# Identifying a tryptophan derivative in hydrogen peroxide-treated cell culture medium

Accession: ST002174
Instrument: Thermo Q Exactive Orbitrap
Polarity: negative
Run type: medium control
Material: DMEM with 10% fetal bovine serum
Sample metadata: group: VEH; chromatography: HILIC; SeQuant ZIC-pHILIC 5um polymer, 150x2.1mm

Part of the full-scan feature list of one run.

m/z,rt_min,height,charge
141.9228,3.58,3.1e4,-
905.0553,3.58,2.6e4,-
235.1702,3.58,2.3e4,-
100.5640,3.58,2.1e4,-
202.0286,3.60,9.4e4,-
160.0429,3.60,4.1e4,-
98.9658,3.60,3.8e4,-
226.2688,3.60,3.7e4,-
461.7706,3.60,3.6e4,-
188.0346,3.60,3.5e4,-
115.4434,3.60,3.3e4,-
244.0840,3.60,2.7e4,-
133.8869,3.60,2.7e4,-
220.0336,3.63,3.1e4,-
107.9331,3.63,2.4e4,-
160.9485,3.63,2.4e4,-
156.0306,3.63,2.2e4,-
164.0500,3.65,2.8e4,-
240.8992,3.67,4.1e4,-
213.0553,3.67,3.9e4,-
137.0234,3.69,8.7e4,-
122.9665,3.69,8.7e4,-
151.0392,3.69,6.7e4,-
91.0384,3.69,6.6e4,-
204.9128,3.69,4.2e4,-
138.0187,3.69,3.3e4,-
232.1202,3.69,2.5e4,-
142.0500,3.69,2.4e4,-
228.9316,3.71,5.5e4,-
171.0114,3.71,3.8e4,-
272.0189,3.71,2.9e4,-
94.9967,3.71,2.6e4,-
93.0264,3.71,2.5e4,-
131.0703,3.73,1.3e5,-
180.0329,3.73,4.0e4,-
205.0838,3.73,2.5e4,-
206.0464,3.75,5.4e4,-
120.6341,3.75,4.9e4,-
184.9673,3.75,3.7e4,-
207.1386,3.75,2.8e4,-
162.9592,3.80,9.7e4,-
91.0055,3.80,6.6e4,-
179.0108,3.80,2.1e4,-
143.0354,3.82,8.5e4,-
91.0389,3.82,5.4e4,-
278.1161,3.82,4.1e4,-
279.1114,3.82,3.3e4,-
121.0522,3.84,3.5e4,-
125.1078,3.84,3.1e4,-
281.1158,3.84,2.2e4,-
120.0569,3.86,3.9e4,-
124.0519,3.86,3.1e4,-
183.0516,3.86,2.6e4,-
124.0393,3.86,2.3e4,-
93.0178,3.90,1.9e5,-
91.0051,3.90,7.9e4,-
134.0060,3.90,6.5e4,-
166.9776,3.90,3.8e4,-
134.9721,3.92,3.1e4,-
135.9700,3.92,2.2e4,-
103.0292,3.99,2.6e4,-
235.0735,3.99,2.4e4,-
186.0858,3.99,2.3e4,-
104.0244,4.01,2.0e5,-
69.0083,4.01,1.4e5,-
67.0290,4.01,1.3e5,-
143.0354,4.01,1.3e5,-
169.0512,4.01,1.2e5,-
172.9906,4.01,1.1e5,-
155.0354,4.01,1.1e5,-
139.0616,4.01,1.0e5,-
182.0465,4.01,9.8e4,-
94.0036,4.01,8.8e4,-
270.1111,4.01,5.6e4,-
203.0681,4.01,4.8e4,-
132.0305,4.01,4.3e4,-
83.0433,4.01,4.2e4,-
195.0671,4.01,4.2e4,-
173.0655,4.01,4.1e4,-
144.0432,4.01,4.0e4,-
109.0188,4.01,3.9e4,-
141.0197,4.01,3.9e4,-
110.0712,4.01,3.4e4,-
203.0762,4.01,3.4e4,-
156.0307,4.01,3.3e4,-
217.1090,4.01,3.0e4,-
162.0538,4.01,2.9e4,-
185.0700,4.01,2.9e4,-
162.0494,4.01,2.9e4,-
219.0996,4.01,2.7e4,-
294.1112,4.01,2.6e4,-
91.0132,4.01,2.6e4,-
232.1201,4.01,2.5e4,-
188.0652,4.01,2.5e4,-
88.0393,4.01,2.5e4,-
199.0812,4.04,4.7e4,-
85.9985,4.04,4.7e4,-
135.0190,4.04,3.5e4,-
258.1110,4.04,3.4e4,-
132.0289,4.04,2.9e4,-
125.0458,4.04,2.6e4,-
193.0725,4.06,1.4e5,-
189.0887,4.06,1.4e5,-
107.0150,4.06,1.3e5,-
107.0549,4.06,1.3e5,-
109.0508,4.06,1.2e5,-
80.0243,4.06,8.5e4,-
123.0302,4.06,8.1e4,-
199.0620,4.06,7.7e4,-
137.0540,4.06,7.3e4,-
148.0700,4.06,6.9e4,-
174.0413,4.06,6.6e4,-
172.0509,4.06,5.5e4,-
181.0512,4.06,4.8e4,-
150.0493,4.06,4.3e4,-
160.0871,4.06,4.3e4,-
149.0347,4.06,4.3e4,-
96.0193,4.06,4.2e4,-
131.0604,4.06,4.0e4,-
203.1045,4.06,4.0e4,-
195.0881,4.06,3.9e4,-
202.1092,4.06,3.9e4,-
217.0921,4.06,3.7e4,-
186.0667,4.06,3.7e4,-
147.0747,4.06,3.5e4,-
108.0466,4.06,3.4e4,-
162.0857,4.06,3.2e4,-
166.0977,4.06,3.2e4,-
118.0036,4.06,3.0e4,-
292.1321,4.06,3.0e4,-
248.1153,4.06,3.0e4,-
273.1108,4.06,3.0e4,-
87.0189,4.06,3.0e4,-
265.1207,4.06,2.9e4,-
221.1041,4.06,2.6e4,-
224.0687,4.06,2.6e4,-
82.0481,4.06,2.5e4,-
141.0295,4.06,2.5e4,-
205.0838,4.06,2.4e4,-
178.0978,4.06,2.4e4,-
192.0521,4.06,2.4e4,-
211.0814,4.06,2.4e4,-
159.0497,4.06,2.3e4,-
112.0142,4.06,2.3e4,-
244.1033,4.06,2.3e4,-
194.0677,4.06,2.1e4,-
114.0186,4.09,6.0e4,-
254.1047,4.09,2.4e4,-
107.0151,4.12,1.1e5,-
106.0995,4.12,6.9e4,-
148.0870,4.12,3.5e4,-
279.1114,4.12,3.2e4,-
132.0832,4.12,2.9e4,-
94.9966,4.12,2.8e4,-
183.0517,4.12,2.6e4,-
291.1115,4.12,2.4e4,-
164.0201,4.12,2.2e4,-
296.1268,4.14,3.5e4,-
208.0623,4.14,3.2e4,-
230.0681,4.14,3.1e4,-
185.0655,4.14,2.8e4,-
153.0409,4.14,2.6e4,-
226.0579,4.14,2.4e4,-
293.1271,4.14,2.3e4,-
165.0661,4.14,2.3e4,-
261.1106,4.14,2.3e4,-
107.0149,4.18,1.2e5,-
96.0318,4.18,3.5e4,-
259.0950,4.18,3.4e4,-
280.0955,4.18,3.1e4,-
173.9567,4.18,3.1e4,-
222.0629,4.18,3.0e4,-
242.1159,4.18,2.7e4,-
238.1094,4.18,2.5e4,-
305.1273,4.18,2.4e4,-
144.0194,4.18,2.2e4,-
134.0462,4.20,1.9e5,-
197.0828,4.20,7.5e4,-
187.0983,4.20,6.7e4,-
149.0711,4.20,5.2e4,-
254.1160,4.20,4.7e4,-
111.0382,4.20,4.4e4,-
170.0715,4.20,4.2e4,-
190.0615,4.20,3.5e4,-
201.0969,4.20,3.3e4,-
126.0550,4.20,2.7e4,-
244.0952,4.20,2.4e4,-
131.0203,4.20,2.4e4,-
91.0133,4.20,2.2e4,-
189.0412,4.20,2.2e4,-
269.1159,4.22,5.9e4,-
83.0376,4.22,3.8e4,-
206.1042,4.22,2.3e4,-
180.0151,4.22,2.1e4,-
156.9398,4.25,6.4e4,-
233.9844,4.25,5.1e4,-
129.0448,4.25,3.3e4,-
206.9317,4.25,2.9e4,-
251.9952,4.25,2.1e4,-
195.9684,4.27,1.8e5,1
98.0349,4.27,1.6e5,-
154.9415,4.27,1.5e5,-
107.0551,4.27,1.4e5,-
84.0274,4.27,8.7e4,-
115.0291,4.27,5.4e4,-
130.9302,4.27,4.7e4,-
83.0377,4.27,4.3e4,-
192.0772,4.27,4.3e4,-
109.0603,4.27,3.9e4,-
145.0590,4.27,3.9e4,-
85.0397,4.27,3.8e4,-
139.0697,4.27,3.5e4,-
162.0412,4.27,3.3e4,-
119.0478,4.27,3.3e4,-
235.9750,4.27,3.0e4,-
235.9826,4.27,2.8e4,-
91.0448,4.27,2.5e4,-
204.9343,4.29,8.3e4,-
194.9731,4.29,6.6e4,-
153.0773,4.29,4.1e4,-
277.0018,4.29,3.9e4,-
206.9323,4.29,3.4e4,-
163.9074,4.29,3.3e4,-
96.9346,4.29,3.2e4,-
128.0165,4.29,2.9e4,-
152.0377,4.29,2.8e4,-
260.9612,4.29,2.7e4,-
219.9686,4.29,2.5e4,-
205.8666,4.31,1.8e5,-
203.8339,4.31,1.6e5,-
205.8321,4.31,1.4e5,-
221.8001,4.31,9.5e4,-
216.8298,4.31,9.0e4,-
223.7981,4.31,8.0e4,-
127.8963,4.31,8.0e4,-
134.8651,4.31,6.7e4,-
294.7652,4.31,6.7e4,-
207.8294,4.31,5.8e4,-
136.8622,4.31,5.2e4,-
225.7955,4.31,5.2e4,-
154.9977,4.31,4.5e4,-
292.7674,4.31,4.1e4,-
296.7632,4.31,3.7e4,-
159.8859,4.31,3.3e4,-
207.8649,4.33,3.8e4,-
107.9330,4.38,1.6e5,-
125.8981,4.38,1.4e5,-
134.8638,4.38,1.2e5,-
198.8644,4.38,5.1e4,-
114.9007,4.38,3.0e4,-
295.9176,4.38,3.0e4,-
293.9196,4.38,2.8e4,-
185.1540,4.38,2.5e4,-
209.0451,4.40,4.3e4,-
115.0026,4.40,2.3e4,-
220.1784,4.40,2.2e4,-
296.0826,4.40,2.1e4,-
158.0814,4.42,2.2e4,-
172.0396,4.44,4.1e4,-
178.0502,4.44,3.0e4,-
133.9908,4.44,2.7e4,-
325.1848,4.44,2.5e4,-
174.9540,4.44,2.1e4,-
162.9020,4.48,1.2e5,-
144.0444,4.48,5.8e4,-
164.8991,4.51,8.5e4,-
93.0178,4.51,7.7e4,-
184.9673,4.51,3.6e4,-
144.0446,4.55,5.0e4,-
94.9966,4.55,3.3e4,-
207.1385,4.55,3.1e4,-
190.0537,4.57,9.4e4,-
93.0277,4.59,4.4e4,-
203.1045,4.59,2.7e4,-
156.0306,4.59,2.4e4,-
242.1157,4.59,2.4e4,-
143.0353,4.61,9.8e4,-
132.0306,4.61,2.6e4,-
217.1091,4.61,2.2e4,-
129.0448,4.63,2.7e4,-
298.9136,4.65,6.0e4,-
357.0620,4.65,2.7e4,-
91.0388,4.69,4.4e4,-
160.9485,4.69,2.7e4,-
220.9359,4.69,2.7e4,-
244.0952,4.69,2.2e4,-
325.1847,4.69,2.1e4,-
176.0379,4.71,6.6e4,-
99.0441,4.71,2.2e4,-
149.0347,4.71,2.1e4,-
199.0758,4.73,3.5e4,-
293.1761,4.73,2.3e4,-
106.0995,4.75,3.3e4,-
137.0822,4.75,3.1e4,-
91.0389,4.78,3.9e4,-
91.0056,4.78,2.8e4,-
105.0585,4.82,5.9e4,-
96.0318,4.82,3.1e4,-
166.0806,4.82,3.0e4,-
188.0652,4.82,2.8e4,-
239.1399,4.82,2.7e4,-
235.1700,4.82,2.2e4,-
186.0858,4.82,2.1e4,-
87.0189,4.84,2.5e4,-
107.0550,4.86,1.1e5,-
143.0354,4.86,8.9e4,-
205.1089,4.86,3.6e4,-
83.0378,4.86,3.5e4,-
141.9228,4.86,2.6e4,-
284.1268,4.86,2.5e4,-
125.0458,4.86,2.4e4,-
189.0411,4.86,2.3e4,-
97.0033,4.86,2.2e4,-
281.1157,4.86,2.1e4,-
175.0811,4.88,2.8e4,-
185.0655,4.88,2.8e4,-
247.0947,4.88,2.6e4,-
85.9985,4.88,2.6e4,-
112.0586,4.88,2.6e4,-
132.0831,4.88,2.5e4,-
162.0857,4.88,2.5e4,-
208.0623,4.88,2.4e4,-
201.0969,4.88,2.4e4,-
293.1271,4.88,2.3e4,-
221.1040,4.88,2.2e4,-
186.1128,4.91,5.3e4,-
358.8808,4.91,2.5e4,-
233.1545,4.91,2.2e4,-
201.1239,4.91,2.1e4,-
107.0557,4.93,9.3e4,-
93.0181,4.93,6.6e4,-
68.0243,4.93,2.1e4,-
107.0154,4.97,1.0e5,-
94.9630,4.97,3.6e4,-
280.1317,4.99,3.2e4,-
127.0026,4.99,3.0e4,-
205.0838,4.99,2.8e4,-
279.1114,4.99,2.5e4,-
273.1108,4.99,2.3e4,-
153.0408,4.99,2.2e4,-
209.0576,4.99,2.1e4,-
117.0546,5.02,7.4e4,-
93.0179,5.02,5.9e4,-
146.0271,5.02,3.9e4,-
101.0346,5.02,3.1e4,-
265.1209,5.02,2.3e4,-
116.0342,5.02,2.3e4,-
254.1047,5.02,2.2e4,-
222.0629,5.02,2.2e4,-
232.9244,5.04,9.3e4,-
230.0680,5.04,2.6e4,-
109.0600,5.04,2.5e4,-
114.9368,5.04,2.5e4,-
239.0685,5.04,2.1e4,-
166.9566,5.06,6.7e4,-
150.0775,5.08,2.2e4,-
156.9541,5.08,2.2e4,-
213.0117,5.10,4.6e4,-
105.9806,5.13,2.8e4,-
107.0149,5.15,8.6e4,-
137.0346,5.24,1.7e5,-
168.9986,5.24,2.3e4,-
106.0996,5.26,3.9e4,-
91.0389,5.26,3.7e4,-
107.0553,5.28,8.1e4,-
94.9967,5.28,3.4e4,-
83.0377,5.28,2.2e4,-
85.0284,5.31,1.4e5,-
135.9866,5.31,2.3e4,-
177.9994,5.31,2.2e4,-
143.0353,5.40,6.1e4,-
122.0361,5.40,2.2e4,-
217.1078,5.42,3.1e4,-
91.0389,5.45,5.8e4,-
164.0345,5.45,2.6e4,-
272.0188,5.47,2.4e4,-
154.0136,5.49,4.2e4,-
250.9955,5.52,2.7e4,-
339.9836,5.56,1.5e5,-
188.9387,5.56,8.6e4,-
206.0100,5.56,4.7e4,-
204.0661,5.56,3.9e4,-
165.9781,5.56,3.6e4,-
167.0164,5.56,2.2e4,-
313.9312,5.56,2.2e4,-
250.0003,5.56,2.1e4,-
106.0600,5.68,2.0e5,-
143.0354,5.68,8.5e4,-
217.0921,5.68,2.8e4,-
179.0343,5.73,2.7e4,-
91.0390,5.75,3.8e4,-
103.0390,5.77,9.8e4,-
217.1189,5.77,3.9e4,-
187.1081,5.77,3.5e4,-
119.1512,5.77,3.5e4,-
146.9650,5.77,3.0e4,-
114.0290,5.77,2.7e4,-
433.1152,5.77,2.5e4,-
293.1761,5.77,2.2e4,-
135.9700,5.77,2.1e4,-
